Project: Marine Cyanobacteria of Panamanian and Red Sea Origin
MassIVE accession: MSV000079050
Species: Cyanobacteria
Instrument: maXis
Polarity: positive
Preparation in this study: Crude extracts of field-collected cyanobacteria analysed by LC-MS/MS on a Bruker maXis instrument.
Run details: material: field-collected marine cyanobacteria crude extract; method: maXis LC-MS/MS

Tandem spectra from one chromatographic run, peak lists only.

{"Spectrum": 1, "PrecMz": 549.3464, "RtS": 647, "msms": [[549.340, 100], [185.078, 22], [207.066, 16], [437.212, 10], [547.376, 9], [225.076, 9], [117.071, 9], [111.045, 9], [151.074, 8], [184.081, 7]]}

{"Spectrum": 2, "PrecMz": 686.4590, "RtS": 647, "msms": [[686.450, 100], [683.970, 22], [684.471, 12], [279.124, 10], [445.187, 8], [683.313, 7], [684.959, 6], [683.441, 6], [335.184, 6], [133.083, 6]]}

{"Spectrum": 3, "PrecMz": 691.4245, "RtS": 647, "msms": [[691.417, 100], [687.947, 13], [687.445, 13], [184.078, 11], [689.513, 10], [133.097, 10], [689.355, 9], [688.536, 9], [689.454, 8], [689.419, 8]]}

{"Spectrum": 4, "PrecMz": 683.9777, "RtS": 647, "msms": [[683.971, 100], [445.186, 34], [184.074, 28], [681.992, 28], [279.122, 26], [400.222, 21], [177.113, 20], [262.258, 19], [376.255, 17], [681.277, 17]]}

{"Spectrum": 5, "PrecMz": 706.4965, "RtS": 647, "msms": [[706.489, 100], [704.553, 57], [703.460, 55], [691.363, 54], [184.074, 51], [289.169, 50], [703.521, 49], [704.000, 42], [119.088, 38], [577.439, 35]]}

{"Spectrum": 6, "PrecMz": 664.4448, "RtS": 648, "msms": [[664.436, 100], [662.453, 12], [661.962, 10], [661.402, 9], [133.085, 8], [661.480, 7], [243.156, 6], [661.445, 6], [144.076, 5], [211.095, 5]]}

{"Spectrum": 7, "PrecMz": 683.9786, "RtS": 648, "msms": [[683.968, 100], [675.452, 27], [153.074, 22], [221.132, 19], [681.274, 16], [601.455, 15], [682.411, 15], [535.450, 15], [234.154, 14], [451.856, 14]]}

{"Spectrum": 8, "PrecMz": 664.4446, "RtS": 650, "msms": [[664.439, 100], [661.959, 20], [662.462, 11], [184.074, 5], [144.077, 4], [333.189, 3], [221.135, 3], [133.086, 3], [661.447, 2], [177.109, 2]]}

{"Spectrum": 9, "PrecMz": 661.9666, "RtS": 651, "msms": [[661.957, 100], [177.116, 37], [133.087, 27], [659.455, 25], [144.075, 25], [659.986, 19], [184.074, 19], [166.089, 18], [455.330, 18], [659.580, 16]]}

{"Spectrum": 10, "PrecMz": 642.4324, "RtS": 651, "msms": [[642.424, 100], [639.946, 19], [640.447, 17], [265.164, 5], [133.087, 5], [625.225, 5], [507.283, 5], [516.325, 5], [631.947, 5], [631.430, 4]]}

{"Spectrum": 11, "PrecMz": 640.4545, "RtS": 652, "msms": [[640.448, 100], [133.086, 45], [637.389, 39], [638.547, 30], [625.219, 29], [637.432, 28], [177.115, 27], [516.313, 22], [625.436, 21], [517.328, 21]]}

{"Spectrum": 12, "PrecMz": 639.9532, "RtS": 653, "msms": [[639.946, 100], [133.083, 27], [177.112, 26], [637.957, 23], [625.213, 23], [638.393, 22], [631.431, 18], [637.470, 18], [637.387, 16], [166.094, 15]]}

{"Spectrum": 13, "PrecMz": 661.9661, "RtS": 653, "msms": [[660.439, 100], [144.074, 81], [659.977, 74], [184.075, 67], [653.936, 66], [177.113, 63], [133.087, 56], [421.264, 55], [659.394, 52], [279.159, 51]]}

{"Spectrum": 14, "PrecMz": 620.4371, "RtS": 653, "msms": [[177.113, 100], [618.926, 50], [314.176, 50], [617.411, 49], [618.417, 47], [618.532, 43], [421.235, 41], [221.130, 41], [283.167, 40], [617.930, 39]]}

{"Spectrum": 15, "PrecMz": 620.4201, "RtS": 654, "msms": [[618.429, 100], [617.933, 51], [609.416, 28], [221.144, 26], [617.420, 24], [265.162, 22], [609.917, 21], [483.273, 21], [133.087, 20], [617.365, 20]]}

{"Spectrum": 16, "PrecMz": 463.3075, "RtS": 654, "msms": [[463.301, 100], [445.368, 9], [444.348, 8], [460.328, 8], [205.131, 8], [410.697, 7], [191.139, 7], [225.080, 7], [57.027, 7], [159.115, 6]]}

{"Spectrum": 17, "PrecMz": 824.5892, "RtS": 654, "msms": [[184.072, 100], [822.557, 8], [185.074, 7], [806.564, 7], [804.541, 6], [132.102, 5], [463.289, 4], [125.001, 4], [821.448, 4], [821.571, 4]]}

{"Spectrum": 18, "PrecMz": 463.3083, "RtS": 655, "msms": [[463.303, 100], [184.074, 5], [351.181, 5], [242.215, 4], [122.096, 4], [461.310, 4], [461.485, 4], [460.403, 4], [198.190, 4], [200.056, 3]]}

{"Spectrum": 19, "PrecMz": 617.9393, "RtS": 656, "msms": [[617.932, 100], [609.419, 20], [615.445, 17], [610.423, 14], [615.477, 13], [609.917, 10], [133.081, 10], [232.126, 9], [298.166, 9], [616.407, 8]]}

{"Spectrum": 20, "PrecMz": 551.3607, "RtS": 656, "msms": [[551.354, 100], [549.339, 80], [185.079, 20], [167.071, 12], [325.099, 12], [225.073, 11], [139.074, 10], [397.288, 10], [548.327, 10], [490.321, 10]]}

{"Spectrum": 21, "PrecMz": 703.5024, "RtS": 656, "msms": [[703.494, 100], [620.909, 25], [620.411, 17], [701.565, 10], [621.401, 10], [651.533, 9], [689.617, 8], [260.069, 8], [140.016, 8], [175.059, 8]]}

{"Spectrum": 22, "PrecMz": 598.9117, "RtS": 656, "msms": [[595.915, 100], [177.113, 73], [133.088, 64], [596.427, 63], [595.553, 61], [597.351, 54], [588.401, 46], [597.311, 42], [596.558, 41], [221.138, 37]]}

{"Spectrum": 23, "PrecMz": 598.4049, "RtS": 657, "msms": [[598.398, 100], [595.556, 14], [596.555, 9], [595.917, 7], [133.086, 6], [596.431, 6], [155.101, 5], [596.506, 4], [326.299, 3], [221.137, 3]]}

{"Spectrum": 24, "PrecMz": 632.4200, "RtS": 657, "msms": [[632.413, 100], [629.539, 31], [630.541, 31], [629.417, 23], [293.172, 21], [630.414, 16], [630.299, 15], [516.335, 14], [630.480, 13], [166.093, 12]]}

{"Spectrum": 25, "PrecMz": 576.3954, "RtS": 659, "msms": [[465.249, 100], [177.111, 98], [574.407, 97], [573.905, 91], [341.338, 80], [573.416, 69], [565.385, 66], [221.136, 65], [133.085, 63], [183.211, 59]]}

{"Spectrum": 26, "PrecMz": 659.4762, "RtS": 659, "msms": [[659.471, 100], [657.453, 19], [401.215, 18], [253.197, 14], [639.448, 13], [656.485, 12], [448.458, 11], [466.461, 11], [657.547, 11], [205.112, 10]]}

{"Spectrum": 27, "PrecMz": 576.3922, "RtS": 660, "msms": [[574.407, 100], [177.112, 83], [565.393, 48], [133.084, 47], [102.068, 47], [573.913, 46], [199.123, 46], [467.272, 45], [241.072, 44], [221.141, 41]]}

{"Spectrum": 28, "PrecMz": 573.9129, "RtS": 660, "msms": [[565.397, 100], [177.115, 77], [571.481, 59], [562.912, 57], [243.157, 52], [571.419, 50], [199.120, 46], [565.887, 39], [133.103, 38], [341.341, 38]]}

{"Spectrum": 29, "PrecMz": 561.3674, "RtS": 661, "msms": [[561.361, 100], [559.387, 32], [558.887, 17], [177.107, 14], [391.207, 11], [197.079, 11], [558.325, 8], [232.128, 8], [239.122, 8], [550.877, 7]]}

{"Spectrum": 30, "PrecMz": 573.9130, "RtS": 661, "msms": [[573.906, 100], [565.397, 72], [566.391, 30], [572.353, 29], [565.895, 28], [571.414, 26], [570.419, 20], [177.111, 19], [331.180, 16], [133.085, 16]]}

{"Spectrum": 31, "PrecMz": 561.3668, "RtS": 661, "msms": [[561.362, 100], [559.382, 15], [503.334, 9], [133.084, 9], [188.102, 7], [439.255, 6], [391.211, 6], [198.084, 6], [531.082, 5], [205.072, 5]]}

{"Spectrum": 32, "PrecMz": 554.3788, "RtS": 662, "msms": [[552.396, 100], [551.892, 70], [543.883, 57], [124.084, 41], [551.365, 37], [199.124, 36], [239.054, 34], [179.068, 34], [215.088, 33], [543.373, 31]]}

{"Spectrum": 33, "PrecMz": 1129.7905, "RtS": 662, "msms": [[1129.781, 100], [679.464, 10], [759.567, 9], [320.098, 8], [604.346, 7], [637.281, 7], [184.074, 7], [659.286, 7], [1125.832, 6], [579.389, 6]]}

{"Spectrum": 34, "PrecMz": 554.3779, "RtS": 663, "msms": [[554.372, 100], [552.398, 9], [551.891, 8], [543.879, 6], [551.339, 5], [385.372, 4], [333.194, 4], [133.085, 4], [199.128, 4], [195.065, 4]]}

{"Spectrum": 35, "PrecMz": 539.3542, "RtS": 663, "msms": [[539.348, 100], [536.870, 16], [197.085, 12], [377.224, 9], [133.086, 8], [380.282, 7], [402.705, 7], [537.319, 6], [177.109, 6], [537.371, 6]]}

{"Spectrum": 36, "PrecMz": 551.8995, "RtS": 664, "msms": [[549.341, 100], [543.879, 83], [543.376, 79], [550.344, 53], [376.182, 34], [165.053, 32], [417.240, 32], [377.187, 30], [311.296, 29], [133.087, 28]]}

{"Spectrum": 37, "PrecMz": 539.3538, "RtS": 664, "msms": [[539.348, 100], [537.376, 11], [537.475, 8], [254.145, 6], [528.366, 6], [417.239, 6], [333.192, 6], [531.664, 5], [524.469, 5], [184.084, 5]]}

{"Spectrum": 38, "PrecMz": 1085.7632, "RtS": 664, "msms": [[1085.750, 100], [184.074, 8], [564.353, 8], [550.338, 7], [846.942, 7], [224.168, 7], [257.085, 6], [590.388, 6], [1083.649, 6], [1082.991, 6]]}

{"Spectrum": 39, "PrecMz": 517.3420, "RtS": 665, "msms": [[517.334, 100], [515.355, 28], [506.353, 14], [515.426, 12], [177.111, 10], [238.067, 9], [514.848, 7], [144.084, 7], [243.149, 6], [314.741, 6]]}

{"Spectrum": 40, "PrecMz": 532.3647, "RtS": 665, "msms": [[532.357, 100], [521.361, 13], [530.476, 11], [530.380, 10], [529.882, 7], [521.874, 7], [133.086, 5], [529.364, 5], [124.079, 4], [395.722, 4]]}

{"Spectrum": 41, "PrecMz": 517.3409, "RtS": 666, "msms": [[515.352, 100], [514.858, 73], [515.443, 71], [395.228, 46], [514.433, 43], [506.340, 42], [221.136, 41], [483.345, 39], [381.361, 37], [239.117, 35]]}

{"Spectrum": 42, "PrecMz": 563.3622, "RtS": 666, "msms": [[563.357, 100], [560.386, 32], [179.070, 23], [561.395, 22], [197.082, 14], [151.075, 14], [180.077, 12], [136.086, 8], [503.325, 8], [391.208, 6]]}

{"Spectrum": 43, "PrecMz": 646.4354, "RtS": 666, "msms": [[646.427, 100], [644.413, 51], [630.614, 19], [320.149, 19], [584.395, 17], [472.269, 16], [534.311, 13], [264.271, 11], [228.135, 11], [474.283, 10]]}

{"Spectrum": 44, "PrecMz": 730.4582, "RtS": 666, "msms": [[730.449, 100], [184.075, 21], [288.160, 14], [670.423, 12], [300.159, 12], [671.430, 11], [105.068, 11], [727.578, 10], [306.171, 9], [260.169, 9]]}

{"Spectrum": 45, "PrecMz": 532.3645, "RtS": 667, "msms": [[532.360, 100], [530.377, 10], [529.881, 10], [530.478, 7], [395.227, 5], [199.127, 5], [521.873, 5], [525.277, 4], [521.370, 4], [529.461, 4]]}

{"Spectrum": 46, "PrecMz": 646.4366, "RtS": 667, "msms": [[646.427, 100], [644.416, 64], [264.269, 27], [584.394, 16], [534.301, 14], [630.618, 12], [234.148, 12], [280.152, 11], [320.150, 10], [586.403, 10]]}

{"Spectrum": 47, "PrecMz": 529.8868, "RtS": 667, "msms": [[527.390, 100], [521.871, 46], [529.880, 30], [521.363, 28], [395.224, 24], [133.084, 21], [522.368, 19], [177.113, 15], [188.101, 15], [155.034, 13]]}

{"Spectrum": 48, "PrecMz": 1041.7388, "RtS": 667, "msms": [[1041.727, 100], [591.383, 10], [563.363, 7], [592.383, 7], [1037.779, 5], [1036.771, 5], [1039.780, 4], [477.328, 4], [1039.639, 4], [321.680, 3]]}

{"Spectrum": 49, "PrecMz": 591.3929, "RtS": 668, "msms": [[591.387, 100], [479.258, 15], [589.389, 15], [589.521, 8], [233.108, 7], [122.106, 7], [453.706, 7], [163.115, 6], [553.352, 6], [588.397, 6]]}

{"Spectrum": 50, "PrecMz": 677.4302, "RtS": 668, "msms": [[677.422, 100], [505.276, 32], [675.479, 16], [617.402, 14], [506.281, 13], [674.458, 12], [279.084, 11], [673.547, 10], [393.153, 9], [565.297, 9]]}

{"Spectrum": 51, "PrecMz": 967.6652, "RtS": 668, "msms": [[967.652, 100], [965.698, 7], [964.682, 7], [184.072, 5], [963.693, 4], [498.307, 3], [591.375, 3], [962.702, 3], [510.369, 3], [965.535, 3]]}

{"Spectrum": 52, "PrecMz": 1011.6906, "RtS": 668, "msms": [[1011.677, 100], [560.393, 23], [563.355, 13], [184.075, 12], [1006.734, 12], [558.373, 9], [561.387, 9], [477.316, 8], [562.417, 8], [308.674, 8]]}

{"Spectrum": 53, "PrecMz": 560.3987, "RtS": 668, "msms": [[560.394, 100], [558.379, 42], [197.081, 32], [179.070, 22], [151.077, 15], [448.269, 10], [181.124, 10], [391.211, 9], [133.065, 8], [257.106, 7]]}

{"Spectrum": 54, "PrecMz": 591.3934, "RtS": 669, "msms": [[591.389, 100], [589.392, 10], [480.267, 8], [367.140, 8], [589.433, 7], [479.264, 6], [311.293, 6], [588.516, 5], [589.489, 5], [203.075, 4]]}

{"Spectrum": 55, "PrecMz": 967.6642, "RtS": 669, "msms": [[967.658, 100], [477.317, 6], [964.705, 5], [963.686, 5], [184.076, 4], [519.398, 4], [517.358, 3], [441.233, 3], [965.086, 3], [511.441, 3]]}

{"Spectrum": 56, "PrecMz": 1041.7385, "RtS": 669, "msms": [[1041.730, 100], [591.387, 61], [592.393, 32], [477.313, 21], [1038.788, 12], [1037.688, 9], [1039.671, 9], [184.074, 8], [1037.797, 8], [311.072, 7]]}

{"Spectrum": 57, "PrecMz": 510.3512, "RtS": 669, "msms": [[510.348, 100], [499.861, 16], [499.353, 13], [508.366, 12], [507.871, 10], [253.293, 9], [413.298, 8], [452.411, 8], [507.381, 8], [490.314, 7]]}

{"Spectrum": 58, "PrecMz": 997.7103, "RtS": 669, "msms": [[997.700, 100], [184.074, 5], [994.604, 5], [995.657, 5], [558.386, 5], [994.760, 5], [627.425, 4], [591.393, 4], [993.751, 4], [477.326, 4]]}

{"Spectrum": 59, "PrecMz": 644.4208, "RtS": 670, "msms": [[644.415, 100], [280.153, 21], [234.150, 21], [584.392, 18], [586.407, 18], [472.266, 17], [630.618, 17], [256.136, 15], [223.095, 13], [262.147, 13]]}

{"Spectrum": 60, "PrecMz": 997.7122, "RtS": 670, "msms": [[997.700, 100], [993.750, 6], [995.643, 5], [545.373, 4], [558.376, 4], [994.761, 4], [560.388, 4], [994.655, 4], [547.478, 4], [992.765, 4]]}

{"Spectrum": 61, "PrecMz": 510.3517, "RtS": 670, "msms": [[510.349, 100], [373.711, 12], [507.870, 11], [373.207, 11], [508.462, 11], [421.240, 9], [461.782, 9], [508.380, 9], [499.356, 8], [494.355, 8]]}

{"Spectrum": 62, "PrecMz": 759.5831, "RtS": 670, "msms": [[184.074, 100], [759.572, 96], [647.445, 22], [757.492, 15], [535.320, 12], [185.077, 12], [703.435, 10], [722.600, 10], [477.327, 10], [458.225, 9]]}

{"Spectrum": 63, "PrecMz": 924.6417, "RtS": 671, "msms": [[924.629, 100], [922.005, 29], [477.317, 24], [922.215, 6], [922.604, 6], [923.016, 5], [922.491, 5], [478.326, 5], [921.585, 4], [922.728, 4]]}

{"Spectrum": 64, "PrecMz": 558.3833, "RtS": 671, "msms": [[558.377, 100], [448.264, 33], [446.251, 31], [181.123, 13], [336.148, 12], [276.120, 9], [236.128, 9], [230.112, 9], [334.121, 8], [335.133, 8]]}

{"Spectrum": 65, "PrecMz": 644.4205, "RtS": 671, "msms": [[644.412, 100], [205.083, 20], [584.394, 18], [234.150, 16], [630.621, 16], [586.412, 14], [477.319, 14], [264.268, 14], [642.450, 13], [641.456, 12]]}

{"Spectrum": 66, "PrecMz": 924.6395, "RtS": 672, "msms": [[924.633, 100], [922.011, 32], [477.322, 23], [184.074, 11], [923.006, 10], [922.576, 5], [236.137, 5], [869.450, 5], [921.530, 5], [475.147, 5]]}

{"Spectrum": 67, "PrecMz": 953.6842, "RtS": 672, "msms": [[953.674, 100], [950.728, 7], [951.617, 7], [477.311, 6], [949.731, 5], [153.052, 4], [613.158, 4], [563.345, 4], [949.663, 4], [951.544, 3]]}

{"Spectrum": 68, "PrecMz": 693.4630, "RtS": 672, "msms": [[693.456, 100], [691.471, 19], [505.355, 14], [679.538, 11], [211.096, 10], [690.435, 8], [483.369, 8], [690.602, 8], [477.326, 7], [184.071, 7]]}

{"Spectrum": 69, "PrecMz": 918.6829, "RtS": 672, "msms": [[918.671, 100], [184.079, 49], [579.253, 34], [580.273, 31], [477.328, 30], [565.240, 25], [579.341, 23], [729.357, 22], [375.207, 22], [607.246, 22]]}

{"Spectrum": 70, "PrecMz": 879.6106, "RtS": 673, "msms": [[879.603, 100], [184.073, 17], [877.559, 5], [876.642, 4], [477.325, 3], [875.653, 3], [185.076, 3], [863.574, 3], [285.133, 2], [877.646, 2]]}

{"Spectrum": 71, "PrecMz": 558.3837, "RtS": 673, "msms": [[558.377, 100], [334.129, 15], [197.080, 14], [446.253, 10], [500.374, 9], [366.267, 8], [388.245, 7], [208.133, 6], [448.265, 6], [501.365, 6]]}

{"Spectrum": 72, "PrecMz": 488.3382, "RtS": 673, "msms": [[488.334, 100], [477.339, 17], [181.193, 10], [478.350, 9], [232.144, 8], [351.703, 7], [137.137, 7], [250.121, 7], [109.048, 7], [254.137, 7]]}

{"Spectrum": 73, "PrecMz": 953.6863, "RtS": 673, "msms": [[953.678, 100], [951.612, 9], [949.710, 6], [477.317, 5], [950.637, 5], [184.074, 5], [558.375, 5], [531.867, 5], [563.349, 5], [560.399, 4]]}

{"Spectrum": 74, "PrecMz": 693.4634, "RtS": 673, "msms": [[693.455, 100], [505.347, 12], [690.581, 11], [483.370, 10], [171.102, 9], [690.428, 8], [437.219, 7], [311.293, 6], [506.358, 6], [105.069, 6]]}

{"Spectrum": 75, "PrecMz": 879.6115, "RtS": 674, "msms": [[879.602, 100], [875.652, 5], [877.563, 4], [479.324, 3], [184.073, 3], [146.121, 3], [478.326, 2], [493.444, 2], [235.104, 2], [187.141, 2]]}

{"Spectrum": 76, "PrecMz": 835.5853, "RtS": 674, "msms": [[835.576, 100], [184.074, 15], [832.566, 7], [833.521, 7], [777.565, 5], [705.851, 4], [477.328, 4], [831.622, 4], [833.623, 3], [778.618, 3]]}

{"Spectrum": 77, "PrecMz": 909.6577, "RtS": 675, "msms": [[909.645, 100], [477.316, 16], [907.601, 10], [905.691, 8], [906.620, 7], [478.324, 6], [906.704, 6], [184.072, 5], [479.317, 5], [146.117, 5]]}

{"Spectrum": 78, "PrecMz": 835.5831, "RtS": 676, "msms": [[835.574, 100], [477.321, 7], [184.073, 5], [103.037, 5], [257.104, 4], [777.580, 4], [832.541, 4], [833.625, 4], [831.613, 4], [104.104, 3]]}

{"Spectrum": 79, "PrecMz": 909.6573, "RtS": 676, "msms": [[909.648, 100], [477.322, 10], [905.688, 10], [907.593, 7], [171.070, 7], [184.074, 5], [478.314, 5], [906.677, 4], [906.639, 4], [591.401, 3]]}

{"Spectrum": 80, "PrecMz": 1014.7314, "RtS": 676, "msms": [[560.391, 100], [561.395, 33], [558.374, 25], [477.318, 23], [563.355, 15], [559.381, 8], [478.326, 6], [562.400, 6], [564.362, 4], [500.373, 4]]}

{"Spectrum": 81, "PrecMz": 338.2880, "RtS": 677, "msms": [[338.284, 100], [134.098, 20], [336.323, 7], [256.265, 5], [135.099, 5], [266.246, 5], [267.197, 4], [210.011, 3], [266.188, 3], [224.123, 3]]}

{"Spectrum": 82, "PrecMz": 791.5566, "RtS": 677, "msms": [[791.546, 100], [184.075, 22], [479.326, 10], [338.284, 8], [478.327, 8], [477.319, 7], [787.589, 6], [789.510, 6], [335.212, 6], [789.547, 5]]}

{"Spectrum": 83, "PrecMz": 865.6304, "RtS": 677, "msms": [[865.621, 100], [477.319, 59], [184.074, 25], [478.322, 22], [153.056, 12], [863.575, 11], [365.195, 10], [479.321, 6], [105.074, 6], [862.533, 6]]}

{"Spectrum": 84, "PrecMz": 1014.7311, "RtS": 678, "msms": [[560.393, 100], [561.396, 33], [477.319, 14], [558.377, 14], [563.351, 11], [562.397, 11], [559.378, 7], [564.355, 6], [500.372, 5], [448.265, 5]]}

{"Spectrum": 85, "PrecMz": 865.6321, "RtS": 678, "msms": [[865.621, 100], [477.318, 33], [184.075, 16], [478.322, 13], [474.351, 7], [153.053, 6], [863.561, 5], [560.393, 5], [479.316, 4], [862.656, 4]]}

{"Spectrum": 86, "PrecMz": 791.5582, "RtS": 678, "msms": [[791.547, 100], [184.075, 16], [789.487, 9], [733.547, 9], [789.507, 7], [477.310, 5], [775.572, 5], [479.315, 5], [214.123, 5], [241.224, 5]]}

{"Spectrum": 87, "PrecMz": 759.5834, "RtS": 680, "msms": [[184.073, 100], [647.455, 34], [393.300, 22], [648.452, 19], [703.426, 17], [113.080, 14], [474.364, 14], [253.066, 12], [535.317, 12], [757.477, 11]]}

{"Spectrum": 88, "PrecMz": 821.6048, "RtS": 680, "msms": [[821.594, 100], [184.072, 47], [819.540, 20], [818.589, 10], [804.570, 10], [218.058, 8], [478.244, 7], [185.076, 7], [818.646, 7], [257.279, 6]]}

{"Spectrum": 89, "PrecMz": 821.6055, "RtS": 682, "msms": [[821.595, 100], [429.239, 72], [184.076, 23], [430.240, 20], [819.580, 12], [804.557, 12], [819.534, 12], [431.236, 11], [413.268, 8], [818.637, 7]]}

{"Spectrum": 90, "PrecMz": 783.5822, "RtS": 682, "msms": [[393.297, 100], [413.267, 62], [394.301, 23], [414.270, 20], [184.074, 16], [391.277, 8], [301.141, 8], [415.274, 7], [392.283, 6], [281.177, 3]]}

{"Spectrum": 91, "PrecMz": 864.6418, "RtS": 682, "msms": [[474.356, 100], [475.356, 29], [477.318, 18], [413.268, 10], [472.334, 10], [479.328, 7], [478.322, 5], [476.366, 5], [149.025, 5], [495.296, 4]]}

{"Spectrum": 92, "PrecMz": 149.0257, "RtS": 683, "msms": [[149.024, 100], [121.027, 17], [105.954, 5], [123.965, 4], [93.037, 3], [146.115, 3], [116.019, 3]]}

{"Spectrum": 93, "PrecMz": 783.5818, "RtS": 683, "msms": [[413.266, 100], [393.299, 90], [391.283, 33], [184.074, 32], [414.271, 29], [394.301, 28], [301.138, 12], [392.288, 12], [395.305, 8], [189.016, 6]]}

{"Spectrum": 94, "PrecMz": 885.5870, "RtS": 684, "msms": [[495.299, 100], [496.301, 27], [413.265, 26], [692.396, 11], [414.274, 10], [692.895, 9], [609.270, 9], [885.580, 7], [591.259, 5], [608.265, 5]]}

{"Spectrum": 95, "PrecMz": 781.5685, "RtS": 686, "msms": [[413.267, 100], [391.283, 67], [414.270, 18], [392.286, 14], [301.141, 9], [415.274, 3]]}

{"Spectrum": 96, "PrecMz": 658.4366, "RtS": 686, "msms": [[658.429, 100], [246.148, 19], [274.143, 16], [292.156, 12], [486.281, 12], [598.410, 8], [426.258, 8], [228.139, 7], [546.303, 7], [599.408, 6]]}

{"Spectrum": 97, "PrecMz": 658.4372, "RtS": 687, "msms": [[658.430, 100], [274.143, 23], [246.150, 23], [598.408, 19], [292.155, 18], [486.284, 17], [228.138, 15], [546.305, 10], [310.165, 8], [538.389, 8]]}

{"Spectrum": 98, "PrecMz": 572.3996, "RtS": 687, "msms": [[572.394, 100], [248.128, 10], [400.245, 10], [266.139, 8], [220.135, 7], [512.370, 7], [317.170, 7], [460.268, 6], [202.121, 6], [288.125, 5]]}

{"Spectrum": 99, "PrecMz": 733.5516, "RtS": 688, "msms": [[733.542, 100], [731.492, 18], [184.074, 11], [253.067, 7], [730.539, 7], [730.493, 6], [495.337, 6], [384.205, 5], [209.078, 4], [671.451, 4]]}

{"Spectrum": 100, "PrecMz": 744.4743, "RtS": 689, "msms": [[744.466, 100], [379.223, 23], [624.430, 18], [684.447, 14], [318.172, 13], [685.475, 11], [742.506, 11], [572.318, 11], [282.145, 10], [300.157, 10]]}
